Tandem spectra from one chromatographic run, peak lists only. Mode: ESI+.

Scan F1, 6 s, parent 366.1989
| m/z | rel. int. |
|---|---|
| 88.1138 | 378 |
| 194.9288 | 54 |
| 201.0444 | 74 |
| 236.9355 | 60 |
| 279.0935 | 999 |
| 306.1517 | 114 |
| 321.9015 | 70 |

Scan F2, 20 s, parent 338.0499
| m/z | rel. int. |
|---|---|
| 71.0363 | 97 |
| 88.0641 | 252 |
| 105.0907 | 212 |
| 124.0383 | 77 |
| 177.0432 | 999 |
| 179.0386 | 994 |
| 196.0651 | 54 |
| 230.0489 | 70 |
| 232.0378 | 420 |
| 285.0552 | 323 |

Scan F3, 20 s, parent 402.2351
| m/z | rel. int. |
|---|---|
| 73.0323 | 46 |
| 103.0406 | 138 |
| 133.0849 | 157 |
| 261.0320 | 88 |
| 384.9667 | 53 |
| 385.2052 | 551 |
| 402.2349 | 999 |

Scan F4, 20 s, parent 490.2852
| m/z | rel. int. |
|---|---|
| 229.0780 | 464 |
| 314.1805 | 543 |
| 333.1182 | 279 |
| 410.1707 | 465 |
| 437.1708 | 160 |
| 473.2565 | 999 |

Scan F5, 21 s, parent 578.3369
| m/z | rel. int. |
|---|---|
| 114.8947 | 501 |
| 250.0604 | 532 |
| 315.9843 | 798 |
| 316.1389 | 399 |
| 384.0686 | 366 |
| 414.0434 | 760 |
| 427.1728 | 541 |
| 496.0557 | 999 |
| 496.1280 | 583 |
| 560.1938 | 442 |

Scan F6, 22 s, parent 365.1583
| m/z | rel. int. |
|---|---|
| 136.9428 | 41 |
| 166.9540 | 144 |
| 168.9479 | 220 |
| 236.9139 | 39 |
| 266.9281 | 34 |
| 267.1042 | 55 |
| 282.9929 | 28 |
| 291.0332 | 57 |
| 307.0179 | 66 |
| 365.1559 | 999 |

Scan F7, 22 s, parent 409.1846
| m/z | rel. int. |
|---|---|
| 112.8960 | 99 |
| 114.8941 | 178 |
| 136.9400 | 66 |
| 210.8740 | 43 |
| 212.8702 | 56 |
| 212.9737 | 83 |
| 308.8517 | 47 |
| 310.8450 | 255 |
| 310.9440 | 68 |
| 409.1842 | 999 |

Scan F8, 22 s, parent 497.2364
| m/z | rel. int. |
|---|---|
| 136.9403 | 999 |
| 218.9436 | 627 |
| 234.9165 | 431 |
| 300.9469 | 306 |
| 316.9207 | 946 |
| 332.8921 | 179 |
| 398.9242 | 370 |
| 414.8994 | 72 |
| 497.2385 | 284 |

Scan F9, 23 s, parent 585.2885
| m/z | rel. int. |
|---|---|
| 136.9413 | 20 |
| 222.9943 | 23 |
| 307.0149 | 133 |
| 307.0748 | 25 |
| 389.0239 | 24 |
| 404.9796 | 18 |
| 405.0685 | 37 |
| 486.9916 | 100 |
| 487.0790 | 54 |
| 585.2872 | 999 |

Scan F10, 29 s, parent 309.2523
| m/z | rel. int. |
|---|---|
| 81.0726 | 48 |
| 123.1145 | 52 |
| 189.0419 | 74 |
| 226.1537 | 20 |
| 236.1683 | 216 |
| 291.2044 | 23 |
| 292.2012 | 46 |
| 292.2076 | 92 |
| 309.2523 | 999 |

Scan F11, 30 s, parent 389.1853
| m/z | rel. int. |
|---|---|
| 70.0393 | 50 |
| 105.0717 | 291 |
| 106.0736 | 143 |
| 107.0778 | 114 |
| 121.0663 | 22 |
| 201.0537 | 85 |
| 209.0918 | 29 |
| 389.1884 | 999 |

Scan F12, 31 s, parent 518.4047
| m/z | rel. int. |
|---|---|
| 132.1082 | 129 |
| 132.1162 | 322 |
| 132.1342 | 43 |
| 143.1549 | 999 |
| 518.4052 | 936 |

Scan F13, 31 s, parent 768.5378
| m/z | rel. int. |
|---|---|
| 376.2605 | 999 |
| 393.2872 | 483 |
| 751.5130 | 93 |
| 768.5401 | 137 |

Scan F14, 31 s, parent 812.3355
| m/z | rel. int. |
|---|---|
| 425.1373 | 999 |
| 426.1404 | 959 |

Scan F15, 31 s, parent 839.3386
| m/z | rel. int. |
|---|---|
| 425.1375 | 279 |
| 453.1692 | 999 |
| 463.3659 | 621 |
| 464.3672 | 416 |
| 839.3439 | 246 |

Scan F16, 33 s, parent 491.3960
| m/z | rel. int. |
|---|---|
| 409.1653 | 999 |
| 431.1508 | 73 |
| 491.3961 | 353 |

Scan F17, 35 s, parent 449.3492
| m/z | rel. int. |
|---|---|
| 74.1007 | 141 |
| 376.2568 | 220 |
| 449.3484 | 999 |

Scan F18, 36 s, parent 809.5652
| m/z | rel. int. |
|---|---|
| 376.2582 | 117 |
| 377.2647 | 52 |
| 378.2706 | 75 |
| 393.2868 | 46 |
| 394.2856 | 96 |
| 425.1394 | 41 |
| 434.3148 | 999 |
| 809.5676 | 161 |

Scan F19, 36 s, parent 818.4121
| m/z | rel. int. |
|---|---|
| 105.0766 | 42 |
| 119.0836 | 135 |
| 135.0769 | 69 |
| 387.1822 | 334 |
| 397.2047 | 59 |
| 404.2121 | 119 |
| 415.2126 | 999 |
| 432.2391 | 463 |
| 818.4136 | 513 |

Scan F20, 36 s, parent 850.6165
| m/z | rel. int. |
|---|---|
| 376.2560 | 85 |
| 376.2744 | 46 |
| 475.3652 | 999 |
| 790.4761 | 48 |
| 850.6215 | 156 |

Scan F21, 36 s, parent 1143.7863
| m/z | rel. int. |
|---|---|
| 376.2603 | 648 |
| 393.2865 | 999 |
| 751.5126 | 264 |
| 768.5394 | 756 |
| 1143.7900 | 210 |

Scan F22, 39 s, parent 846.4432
| m/z | rel. int. |
|---|---|
| 119.0859 | 98 |
| 415.2130 | 999 |
| 432.2384 | 437 |
| 846.4440 | 388 |

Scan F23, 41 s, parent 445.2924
| m/z | rel. int. |
|---|---|
| 59.0639 | 892 |
| 264.9440 | 257 |
| 271.2065 | 520 |
| 316.1812 | 210 |
| 364.3294 | 151 |
| 428.3042 | 980 |
| 445.2896 | 999 |

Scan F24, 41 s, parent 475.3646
| m/z | rel. int. |
|---|---|
| 59.0624 | 29 |
| 100.1138 | 46 |
| 376.2597 | 659 |
| 475.3635 | 999 |

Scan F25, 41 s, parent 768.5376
| m/z | rel. int. |
|---|---|
| 376.2601 | 999 |
| 393.2876 | 503 |
| 453.1700 | 51 |
| 751.5179 | 74 |
| 768.5399 | 255 |

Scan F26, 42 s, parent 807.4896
| m/z | rel. int. |
|---|---|
| 376.2611 | 999 |
| 393.2872 | 718 |
| 414.2217 | 54 |
| 437.1964 | 112 |
| 616.1974 | 133 |

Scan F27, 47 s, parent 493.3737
| m/z | rel. int. |
|---|---|
| 88.1136 | 21 |
| 89.1169 | 18 |
| 102.1283 | 196 |
| 392.2586 | 30 |
| 410.1758 | 13 |
| 420.2451 | 20 |
| 439.3330 | 31 |
| 475.3938 | 23 |
| 476.2947 | 32 |
| 493.3751 | 999 |

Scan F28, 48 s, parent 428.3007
| m/z | rel. int. |
|---|---|
| 88.1156 | 124 |
| 100.1145 | 57 |
| 102.1281 | 95 |
| 271.1492 | 124 |
| 271.1657 | 31 |
| 299.1443 | 131 |
| 367.9989 | 326 |
| 428.3019 | 999 |

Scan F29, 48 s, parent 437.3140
| m/z | rel. int. |
|---|---|
| 256.9668 | 993 |
| 303.1280 | 44 |
| 316.9826 | 135 |
| 374.2410 | 98 |
| 392.2470 | 999 |
| 437.3119 | 105 |

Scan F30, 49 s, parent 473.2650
| m/z | rel. int. |
|---|---|
| 59.0611 | 14 |
| 473.2622 | 999 |

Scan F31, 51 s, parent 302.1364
| m/z | rel. int. |
|---|---|
| 163.0773 | 113 |
| 200.0701 | 42 |
| 241.9902 | 138 |
| 246.0753 | 416 |
| 246.0939 | 185 |
| 274.1116 | 585 |
| 302.1344 | 999 |

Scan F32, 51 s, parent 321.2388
| m/z | rel. int. |
|---|---|
| 200.9594 | 54 |
| 200.9706 | 105 |
| 260.9576 | 183 |
| 321.2377 | 999 |

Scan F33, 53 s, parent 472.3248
| m/z | rel. int. |
|---|---|
| 133.0896 | 53 |
| 315.1710 | 245 |
| 427.3134 | 190 |
| 472.3302 | 999 |

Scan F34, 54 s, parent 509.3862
| m/z | rel. int. |
|---|---|
| 388.9764 | 36 |
| 429.3099 | 38 |
| 449.1721 | 39 |
| 449.2932 | 156 |
| 465.1036 | 159 |
| 473.3600 | 241 |
| 491.3789 | 41 |
| 492.3758 | 232 |
| 509.3819 | 999 |

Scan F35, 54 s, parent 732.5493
| m/z | rel. int. |
|---|---|
| 547.3279 | 50 |
| 614.1830 | 160 |
| 715.5204 | 58 |
| 732.5463 | 999 |

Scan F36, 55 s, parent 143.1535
| m/z | rel. int. |
|---|---|
| 59.0620 | 83 |
| 59.0705 | 21 |
| 84.0821 | 64 |
| 101.0206 | 9 |
| 101.1100 | 129 |
| 102.0974 | 33 |
| 143.1549 | 999 |

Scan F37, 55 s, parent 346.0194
| m/z | rel. int. |
|---|---|
| 80.9802 | 70 |
| 98.9851 | 87 |
| 99.0949 | 77 |
| 124.9685 | 87 |
| 176.9907 | 78 |
| 240.0326 | 60 |
| 253.0014 | 278 |
| 302.0160 | 101 |
| 329.0066 | 194 |
| 346.0229 | 999 |

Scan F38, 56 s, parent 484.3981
| m/z | rel. int. |
|---|---|
| 229.1979 | 90 |
| 389.3403 | 236 |
| 395.3391 | 119 |
| 403.3640 | 765 |
| 413.3418 | 425 |
| 431.3517 | 663 |
| 449.3674 | 640 |
| 467.3790 | 999 |
| 467.4065 | 81 |
| 484.4001 | 406 |

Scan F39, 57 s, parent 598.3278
| m/z | rel. int. |
|---|---|
| 88.1131 | 114 |
| 399.2721 | 49 |
| 511.2280 | 206 |
| 598.3302 | 999 |

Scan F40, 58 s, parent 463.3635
| m/z | rel. int. |
|---|---|
| 88.1125 | 121 |
| 365.1361 | 20 |
| 376.2639 | 20 |
| 381.1103 | 62 |
| 403.2169 | 84 |
| 463.3631 | 999 |

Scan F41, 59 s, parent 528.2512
| m/z | rel. int. |
|---|---|
| 393.1411 | 100 |
| 393.1657 | 57 |
| 457.3656 | 41 |
| 511.2204 | 999 |
| 528.2521 | 207 |

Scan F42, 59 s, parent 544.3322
| m/z | rel. int. |
|---|---|
| 104.1043 | 9 |
| 184.0739 | 164 |
| 185.0845 | 54 |
| 186.0806 | 36 |
| 484.1229 | 78 |
| 484.2797 | 20 |
| 526.3347 | 20 |
| 544.3325 | 999 |

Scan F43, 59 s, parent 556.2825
| m/z | rel. int. |
|---|---|
| 393.1457 | 65 |
| 497.2083 | 73 |
| 511.2281 | 810 |
| 521.4209 | 449 |
| 556.2852 | 999 |

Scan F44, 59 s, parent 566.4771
| m/z | rel. int. |
|---|---|
| 100.1147 | 607 |
| 104.1039 | 396 |
| 450.2278 | 618 |
| 479.2054 | 638 |
| 506.2590 | 999 |
| 506.3056 | 546 |
| 506.3319 | 765 |
| 507.2329 | 547 |
| 548.3228 | 967 |
| 566.4797 | 809 |

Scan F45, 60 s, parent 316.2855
| m/z | rel. int. |
|---|---|
| 149.1309 | 51 |
| 165.1261 | 121 |
| 195.9559 | 59 |
| 212.2370 | 138 |
| 245.2249 | 156 |
| 256.9639 | 84 |
| 263.2240 | 51 |
| 281.2469 | 999 |
| 299.2550 | 713 |
| 316.2848 | 112 |

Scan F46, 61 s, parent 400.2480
| m/z | rel. int. |
|---|---|
| 88.1126 | 749 |
| 89.0590 | 91 |
| 121.0614 | 53 |
| 271.1512 | 303 |
| 327.1941 | 58 |
| 339.9694 | 59 |
| 383.2716 | 125 |
| 383.2881 | 141 |
| 400.2425 | 999 |

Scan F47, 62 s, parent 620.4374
| m/z | rel. int. |
|---|---|
| 133.0855 | 33 |
| 491.2688 | 48 |
| 515.3624 | 33 |
| 603.2219 | 232 |
| 603.3987 | 71 |
| 603.4265 | 107 |
| 620.4362 | 999 |

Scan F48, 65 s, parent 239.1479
| m/z | rel. int. |
|---|---|
| 59.0527 | 219 |
| 163.0774 | 545 |
| 180.9732 | 766 |
| 197.1015 | 999 |
| 197.1243 | 599 |

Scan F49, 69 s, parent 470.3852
| m/z | rel. int. |
|---|---|
| 104.1073 | 55 |
| 435.3506 | 226 |
| 453.3582 | 461 |
| 470.3821 | 999 |

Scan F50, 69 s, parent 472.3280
| m/z | rel. int. |
|---|---|
| 165.0923 | 71 |
| 315.1806 | 24 |
| 391.3635 | 54 |
| 419.3441 | 113 |
| 470.8213 | 60 |
| 472.3288 | 999 |

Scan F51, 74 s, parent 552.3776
| m/z | rel. int. |
|---|---|
| 104.1120 | 97 |
| 184.0692 | 302 |
| 355.0698 | 90 |
| 494.3268 | 999 |
| 494.3596 | 71 |
| 552.3716 | 518 |

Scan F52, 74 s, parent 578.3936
| m/z | rel. int. |
|---|---|
| 184.0722 | 153 |
| 502.3306 | 88 |
| 520.3398 | 999 |
| 578.3901 | 149 |

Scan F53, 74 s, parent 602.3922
| m/z | rel. int. |
|---|---|
| 184.0736 | 119 |
| 526.3258 | 89 |
| 544.3391 | 999 |
| 602.3950 | 178 |

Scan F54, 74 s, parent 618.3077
| m/z | rel. int. |
|---|---|
| 104.1087 | 56 |
| 319.1985 | 56 |
| 375.2352 | 38 |
| 455.1853 | 53 |
| 499.2137 | 74 |
| 502.2646 | 31 |
| 558.2919 | 107 |
| 558.3092 | 33 |
| 559.1533 | 46 |
| 618.3047 | 999 |

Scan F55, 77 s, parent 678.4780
| m/z | rel. int. |
|---|---|
| 133.0882 | 53 |
| 247.2032 | 38 |
| 617.1713 | 56 |
| 617.1920 | 39 |
| 618.1880 | 542 |
| 618.2800 | 47 |
| 618.3040 | 106 |
| 618.3227 | 60 |
| 661.4653 | 67 |
| 678.4855 | 999 |

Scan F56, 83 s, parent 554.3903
| m/z | rel. int. |
|---|---|
| 184.0734 | 360 |
| 413.2694 | 59 |
| 478.3328 | 40 |
| 496.3407 | 999 |
| 537.4166 | 43 |
| 554.3931 | 212 |

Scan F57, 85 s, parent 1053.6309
| m/z | rel. int. |
|---|---|
| 499.2440 | 16 |
| 518.3262 | 50 |
| 519.3276 | 22 |
| 520.3459 | 23 |
| 534.2933 | 145 |
| 542.3219 | 29 |
| 543.3325 | 20 |
| 558.2967 | 111 |
| 993.5114 | 24 |
| 1053.6332 | 999 |

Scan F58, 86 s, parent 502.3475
| m/z | rel. int. |
|---|---|
| 287.2355 | 35 |
| 313.2719 | 69 |
| 319.2822 | 31 |
| 330.2771 | 29 |
| 361.2765 | 197 |
| 441.2572 | 23 |
| 443.2799 | 221 |
| 484.2878 | 104 |
| 485.3476 | 205 |
| 502.3513 | 999 |

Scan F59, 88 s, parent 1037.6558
| m/z | rel. int. |
|---|---|
| 104.1069 | 6 |
| 146.9800 | 6 |
| 459.2495 | 20 |
| 483.2470 | 24 |
| 518.3227 | 124 |
| 519.3314 | 17 |
| 542.3243 | 112 |
| 568.3277 | 18 |
| 569.3400 | 16 |
| 1037.6573 | 999 |

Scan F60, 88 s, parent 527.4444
| m/z | rel. int. |
|---|---|
| 162.9469 | 173 |
| 184.0689 | 999 |
| 184.0814 | 368 |
| 184.0901 | 92 |
| 223.0969 | 101 |
| 468.2744 | 293 |
| 492.3271 | 451 |
| 510.3270 | 766 |

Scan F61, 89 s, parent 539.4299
| m/z | rel. int. |
|---|---|
| 361.2767 | 123 |
| 391.1381 | 128 |
| 503.4046 | 457 |
| 504.4195 | 199 |
| 521.4207 | 999 |
| 521.4541 | 110 |
| 522.4327 | 276 |
| 539.4291 | 441 |

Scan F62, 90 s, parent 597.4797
| m/z | rel. int. |
|---|---|
| 104.1060 | 77 |
| 184.0740 | 211 |
| 496.3414 | 999 |
| 497.3299 | 71 |
| 498.3522 | 122 |
| 513.1835 | 41 |
| 518.3179 | 52 |
| 535.2943 | 190 |
| 597.4724 | 194 |

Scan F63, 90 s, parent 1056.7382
| m/z | rel. int. |
|---|---|
| 459.2500 | 98 |
| 518.3214 | 999 |
| 1056.7413 | 563 |

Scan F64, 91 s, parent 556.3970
| m/z | rel. int. |
|---|---|
| 371.2289 | 111 |
| 391.3600 | 117 |
| 480.3325 | 110 |
| 497.3404 | 131 |
| 498.3480 | 999 |
| 503.4114 | 333 |
| 521.4200 | 915 |
| 526.3043 | 357 |
| 539.4326 | 356 |
| 556.3958 | 108 |

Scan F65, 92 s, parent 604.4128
| m/z | rel. int. |
|---|---|
| 184.0724 | 125 |
| 528.3480 | 74 |
| 546.3566 | 999 |
| 604.4188 | 94 |

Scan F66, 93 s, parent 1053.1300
| m/z | rel. int. |
|---|---|
| 104.1088 | 86 |
| 459.2482 | 20 |
| 459.2643 | 61 |
| 496.3429 | 49 |
| 518.3214 | 403 |
| 519.3071 | 37 |
| 534.3107 | 50 |
| 1013.6776 | 35 |
| 1022.1391 | 266 |
| 1053.1364 | 999 |

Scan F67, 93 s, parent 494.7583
| m/z | rel. int. |
|---|---|
| 184.0696 | 999 |

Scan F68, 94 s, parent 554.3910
| m/z | rel. int. |
|---|---|
| 184.0735 | 126 |
| 478.3323 | 72 |
| 496.3411 | 999 |
| 554.3970 | 146 |

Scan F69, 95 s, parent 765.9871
| m/z | rel. int. |
|---|---|
| 459.2466 | 265 |
| 518.3238 | 999 |
| 765.9943 | 114 |

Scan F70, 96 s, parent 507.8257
| m/z | rel. int. |
|---|---|
| 104.1084 | 248 |
| 184.0757 | 307 |
| 459.2386 | 268 |
| 459.2617 | 218 |
| 462.2741 | 194 |
| 478.3219 | 187 |
| 479.3415 | 147 |
| 496.3390 | 999 |
| 497.3431 | 534 |
| 507.8256 | 568 |

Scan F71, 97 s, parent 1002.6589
| m/z | rel. int. |
|---|---|
| 184.0750 | 13 |
| 459.2547 | 14 |
| 478.3304 | 13 |
| 496.3421 | 87 |
| 510.3539 | 11 |
| 518.3231 | 51 |
| 991.6731 | 250 |
| 992.6912 | 19 |
| 1002.6567 | 999 |

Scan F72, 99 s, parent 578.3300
| m/z | rel. int. |
|---|---|
| 104.1089 | 63 |
| 313.2663 | 23 |
| 415.2142 | 33 |
| 462.2898 | 35 |
| 478.3098 | 29 |
| 518.3134 | 106 |
| 520.3348 | 97 |
| 526.2987 | 66 |
| 560.3302 | 45 |
| 578.3312 | 999 |

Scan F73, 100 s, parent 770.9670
| m/z | rel. int. |
|---|---|
| 184.0785 | 80 |
| 459.2512 | 253 |
| 478.3126 | 97 |
| 478.3334 | 129 |
| 496.3406 | 118 |
| 497.3467 | 263 |
| 518.3274 | 517 |
| 544.3386 | 89 |
| 544.3624 | 83 |
| 770.9676 | 999 |

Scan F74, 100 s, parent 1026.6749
| m/z | rel. int. |
|---|---|
| 459.2494 | 94 |
| 496.3490 | 47 |
| 518.3219 | 536 |
| 519.3294 | 35 |
| 523.3620 | 41 |
| 524.3632 | 38 |
| 544.3380 | 190 |
| 1013.6644 | 643 |
| 1014.6630 | 30 |
| 1026.6683 | 999 |

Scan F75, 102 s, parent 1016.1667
| m/z | rel. int. |
|---|---|
| 460.2587 | 29 |
| 461.2528 | 29 |
| 496.3411 | 63 |
| 518.3234 | 79 |
| 519.3182 | 57 |
| 520.3192 | 35 |
| 522.3589 | 55 |
| 544.3520 | 27 |
| 992.6851 | 25 |
| 1016.1691 | 999 |

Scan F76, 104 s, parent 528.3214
| m/z | rel. int. |
|---|---|
| 104.1058 | 68 |
| 339.3005 | 57 |
| 345.2927 | 43 |
| 425.2681 | 82 |
| 469.2914 | 999 |
| 528.3217 | 922 |

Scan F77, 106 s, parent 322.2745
| m/z | rel. int. |
|---|---|
| 84.0834 | 75 |
| 123.0784 | 364 |
| 262.9766 | 999 |
| 305.2478 | 431 |

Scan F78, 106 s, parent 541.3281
| m/z | rel. int. |
|---|---|
| 104.1074 | 75 |
| 184.0723 | 52 |
| 240.0980 | 69 |
| 339.2896 | 105 |
| 457.2093 | 170 |
| 504.2592 | 43 |
| 504.3421 | 64 |
| 506.4210 | 64 |
| 511.7952 | 57 |
| 541.3295 | 999 |

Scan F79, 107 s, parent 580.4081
| m/z | rel. int. |
|---|---|
| 184.0733 | 125 |
| 504.3404 | 60 |
| 522.3571 | 999 |
| 580.4094 | 140 |

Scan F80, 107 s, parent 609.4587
| m/z | rel. int. |
|---|---|
| 184.0751 | 65 |
| 504.3432 | 110 |
| 522.3559 | 999 |

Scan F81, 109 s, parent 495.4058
| m/z | rel. int. |
|---|---|
| 173.1349 | 73 |
| 435.1866 | 145 |
| 441.3532 | 58 |
| 441.3773 | 330 |
| 459.3791 | 327 |
| 477.1788 | 91 |
| 477.1945 | 91 |
| 477.3847 | 404 |
| 477.4023 | 379 |
| 495.4067 | 999 |

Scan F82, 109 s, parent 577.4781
| m/z | rel. int. |
|---|---|
| 147.1193 | 49 |
| 211.1266 | 51 |
| 265.1717 | 23 |
| 460.1861 | 30 |
| 478.2117 | 23 |
| 517.3409 | 24 |
| 523.4407 | 16 |
| 559.3839 | 17 |
| 559.4781 | 66 |
| 577.4847 | 999 |

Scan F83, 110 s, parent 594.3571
| m/z | rel. int. |
|---|---|
| 104.1084 | 32 |
| 184.0721 | 35 |
| 475.2279 | 15 |
| 478.2573 | 35 |
| 535.2840 | 302 |
| 558.4763 | 21 |
| 559.4572 | 36 |
| 559.4803 | 21 |
| 576.4810 | 30 |
| 594.3551 | 999 |

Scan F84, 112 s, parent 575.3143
| m/z | rel. int. |
|---|---|
| 59.0608 | 80 |
| 59.0677 | 13 |
| 575.3119 | 999 |

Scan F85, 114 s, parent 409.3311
| m/z | rel. int. |
|---|---|
| 177.0908 | 128 |
| 179.1055 | 28 |
| 205.1253 | 59 |
| 307.2249 | 48 |
| 409.3333 | 999 |

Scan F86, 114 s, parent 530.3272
| m/z | rel. int. |
|---|---|
| 471.2909 | 102 |
| 530.3218 | 999 |

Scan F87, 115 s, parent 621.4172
| m/z | rel. int. |
|---|---|
| 104.1101 | 69 |
| 184.0732 | 61 |
| 442.2130 | 41 |
| 458.1990 | 72 |
| 505.2710 | 78 |
| 517.1749 | 44 |
| 522.3539 | 121 |
| 561.2925 | 80 |
| 562.2994 | 34 |
| 621.4125 | 999 |

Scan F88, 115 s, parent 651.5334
| m/z | rel. int. |
|---|---|
| 59.0620 | 43 |
| 184.0748 | 45 |
| 591.3068 | 216 |
| 651.5268 | 999 |

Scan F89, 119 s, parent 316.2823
| m/z | rel. int. |
|---|---|
| 119.0894 | 51 |
| 230.2508 | 641 |
| 256.2605 | 999 |
| 267.2310 | 77 |

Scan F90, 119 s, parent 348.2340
| m/z | rel. int. |
|---|---|
| 98.9857 | 239 |
| 119.0844 | 999 |
| 174.9906 | 109 |
| 176.9874 | 162 |
| 252.9930 | 223 |
| 254.9946 | 277 |
| 330.9976 | 380 |
| 331.0103 | 573 |
| 331.2036 | 118 |
| 348.2310 | 865 |

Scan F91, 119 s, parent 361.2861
| m/z | rel. int. |
|---|---|
| 59.0627 | 184 |
| 105.0358 | 52 |
| 123.0760 | 84 |
| 163.0759 | 96 |
| 164.0774 | 193 |
| 240.9874 | 999 |
| 258.9996 | 203 |
| 301.0035 | 44 |
| 344.1526 | 47 |
| 361.2890 | 215 |

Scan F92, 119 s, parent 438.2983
| m/z | rel. int. |
|---|---|
| 256.9706 | 48 |
| 257.9699 | 36 |
| 266.2843 | 215 |
| 284.2979 | 138 |
| 319.2002 | 13 |
| 364.2658 | 28 |
| 420.2708 | 76 |
| 420.2874 | 157 |
| 438.2958 | 999 |

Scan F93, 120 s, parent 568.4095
| m/z | rel. int. |
|---|---|
| 184.0732 | 145 |
| 492.3446 | 74 |
| 510.3576 | 999 |
| 568.4102 | 133 |

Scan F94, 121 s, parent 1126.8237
| m/z | rel. int. |
|---|---|
| 473.2626 | 59 |
| 532.3396 | 999 |
| 533.3380 | 86 |
| 1126.8264 | 728 |

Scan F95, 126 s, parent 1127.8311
| m/z | rel. int. |
|---|---|
| 104.1112 | 40 |
| 473.2598 | 43 |
| 511.3477 | 59 |
| 532.3380 | 943 |
| 533.3245 | 189 |
| 533.3494 | 378 |
| 546.3523 | 76 |
| 1127.8204 | 999 |

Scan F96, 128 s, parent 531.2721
| m/z | rel. int. |
|---|---|
| 119.0846 | 146 |
| 133.0659 | 155 |
| 342.3148 | 41 |
| 397.2057 | 35 |
| 471.1679 | 57 |
| 471.2767 | 96 |
| 471.3036 | 205 |
| 472.2933 | 545 |
| 472.3135 | 215 |
| 531.2740 | 999 |

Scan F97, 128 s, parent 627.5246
| m/z | rel. int. |
|---|---|
| 59.0627 | 253 |
| 507.2243 | 207 |
| 567.2706 | 244 |
| 567.3110 | 152 |
| 591.3889 | 174 |
| 592.4688 | 156 |
| 609.3563 | 151 |
| 609.3971 | 202 |
| 609.5357 | 177 |
| 627.5220 | 999 |

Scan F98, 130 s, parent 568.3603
| m/z | rel. int. |
|---|---|
| 146.9826 | 60 |
| 184.0721 | 790 |
| 508.2750 | 391 |
| 509.2580 | 392 |
| 509.2922 | 56 |
| 510.3263 | 112 |
| 510.3568 | 999 |
| 515.4390 | 56 |
| 533.4420 | 57 |
| 551.4441 | 233 |

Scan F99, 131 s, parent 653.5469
| m/z | rel. int. |
|---|---|
| 59.0616 | 180 |
| 375.1884 | 122 |
| 397.2982 | 146 |
| 551.4407 | 123 |
| 552.4398 | 246 |
| 591.3766 | 127 |
| 593.3380 | 153 |
| 593.3836 | 187 |
| 593.4098 | 502 |
| 653.5402 | 999 |

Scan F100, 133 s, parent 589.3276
| m/z | rel. int. |
|---|---|
| 59.0647 | 133 |
| 469.1484 | 211 |
| 589.3246 | 999 |

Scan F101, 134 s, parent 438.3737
| m/z | rel. int. |
|---|---|
| 133.0899 | 44 |
| 239.1481 | 235 |
| 377.1981 | 443 |
| 378.2016 | 999 |
| 421.3509 | 312 |
| 421.3712 | 156 |

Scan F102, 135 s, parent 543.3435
| m/z | rel. int. |
|---|---|
| 364.1872 | 22 |
| 513.8110 | 104 |
| 543.3439 | 999 |

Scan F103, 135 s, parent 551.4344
| m/z | rel. int. |
|---|---|
| 184.0702 | 49 |
| 240.1028 | 56 |
| 295.1968 | 999 |
| 491.2373 | 363 |
| 506.3566 | 41 |
| 533.4535 | 84 |
| 551.4409 | 669 |

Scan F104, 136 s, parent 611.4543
| m/z | rel. int. |
|---|---|
| 184.0742 | 142 |
| 295.1972 | 361 |
| 524.3751 | 999 |
| 551.4203 | 158 |
| 551.4448 | 385 |
| 558.4553 | 81 |
| 558.4677 | 137 |
| 575.4578 | 65 |
| 576.4711 | 282 |
| 594.4817 | 166 |

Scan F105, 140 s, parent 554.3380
| m/z | rel. int. |
|---|---|
| 104.1035 | 191 |
| 184.0728 | 51 |
| 223.0610 | 168 |
| 371.0959 | 72 |
| 371.1163 | 144 |
| 494.1804 | 999 |
| 496.3237 | 501 |
| 496.3547 | 139 |
| 554.3452 | 647 |

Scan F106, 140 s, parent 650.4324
| m/z | rel. int. |
|---|---|
| 184.0728 | 325 |
| 633.3268 | 33 |
| 650.4385 | 999 |

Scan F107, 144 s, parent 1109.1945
| m/z | rel. int. |
|---|---|
| 104.1059 | 40 |
| 487.2748 | 62 |
| 524.3719 | 39 |
| 525.3838 | 42 |
| 546.3555 | 592 |
| 901.4592 | 43 |
| 1004.5833 | 86 |
| 1078.2029 | 62 |
| 1078.2323 | 75 |
| 1109.2061 | 999 |

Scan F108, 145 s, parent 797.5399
| m/z | rel. int. |
|---|---|
| 104.1060 | 36 |
| 184.0753 | 60 |
| 487.2816 | 164 |
| 488.3017 | 42 |
| 506.3642 | 113 |
| 524.3704 | 513 |
| 525.3773 | 252 |
| 546.3568 | 873 |
| 547.3613 | 300 |
| 797.5417 | 999 |

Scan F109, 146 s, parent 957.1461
| m/z | rel. int. |
|---|---|
| 104.1073 | 69 |
| 487.2765 | 43 |
| 487.2995 | 27 |
| 546.3540 | 365 |
| 616.1827 | 62 |
| 816.0164 | 227 |
| 901.4644 | 88 |
| 957.1493 | 999 |

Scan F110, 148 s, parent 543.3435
| m/z | rel. int. |
|---|---|
| 104.1079 | 58 |
| 319.2249 | 17 |
| 341.3084 | 34 |
| 403.1969 | 23 |
| 439.1898 | 15 |
| 459.2061 | 33 |
| 483.1920 | 55 |
| 506.3705 | 127 |
| 513.8187 | 34 |
| 543.3465 | 999 |

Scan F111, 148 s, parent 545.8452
| m/z | rel. int. |
|---|---|
| 104.1083 | 75 |
| 341.3092 | 68 |
| 487.2838 | 999 |
| 527.3990 | 41 |

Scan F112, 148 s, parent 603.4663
| m/z | rel. int. |
|---|---|
| 321.2122 | 999 |
| 487.2972 | 52 |
| 542.2349 | 54 |
| 546.3701 | 43 |
| 603.4681 | 727 |

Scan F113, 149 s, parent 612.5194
| m/z | rel. int. |
|---|---|
| 279.2330 | 370 |
| 297.2455 | 172 |
| 315.2538 | 225 |
| 405.3775 | 159 |
| 435.3472 | 170 |
| 525.3755 | 319 |
| 559.4683 | 465 |
| 577.4844 | 999 |
| 595.4986 | 816 |
| 612.5239 | 402 |

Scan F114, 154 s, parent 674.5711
| m/z | rel. int. |
|---|---|
| 100.1141 | 119 |
| 527.3087 | 44 |
| 545.3162 | 57 |
| 601.3750 | 86 |
| 614.1843 | 74 |
| 614.4182 | 182 |
| 614.4491 | 80 |
| 615.3497 | 50 |
| 616.1904 | 71 |
| 674.5774 | 999 |

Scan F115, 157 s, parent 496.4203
| m/z | rel. int. |
|---|---|
| 86.0973 | 45 |
| 104.1077 | 164 |
| 125.0017 | 59 |
| 184.0741 | 937 |
| 283.1682 | 56 |
| 443.3950 | 50 |
| 478.3347 | 362 |
| 479.3995 | 410 |
| 496.4256 | 999 |

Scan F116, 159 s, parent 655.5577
| m/z | rel. int. |
|---|---|
| 526.1832 | 78 |
| 582.2468 | 387 |
| 638.3099 | 999 |
| 655.5635 | 331 |

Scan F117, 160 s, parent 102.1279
| m/z | rel. int. |
|---|---|
| 60.0473 | 279 |
| 60.0840 | 211 |
| 102.1299 | 999 |

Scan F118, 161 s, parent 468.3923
| m/z | rel. int. |
|---|---|
| 133.0854 | 41 |
| 283.1676 | 40 |
| 283.1783 | 189 |
| 348.2353 | 44 |
| 415.3673 | 241 |
| 433.3549 | 49 |
| 433.3697 | 271 |
| 433.3889 | 49 |
| 451.3743 | 243 |
| 468.3911 | 999 |

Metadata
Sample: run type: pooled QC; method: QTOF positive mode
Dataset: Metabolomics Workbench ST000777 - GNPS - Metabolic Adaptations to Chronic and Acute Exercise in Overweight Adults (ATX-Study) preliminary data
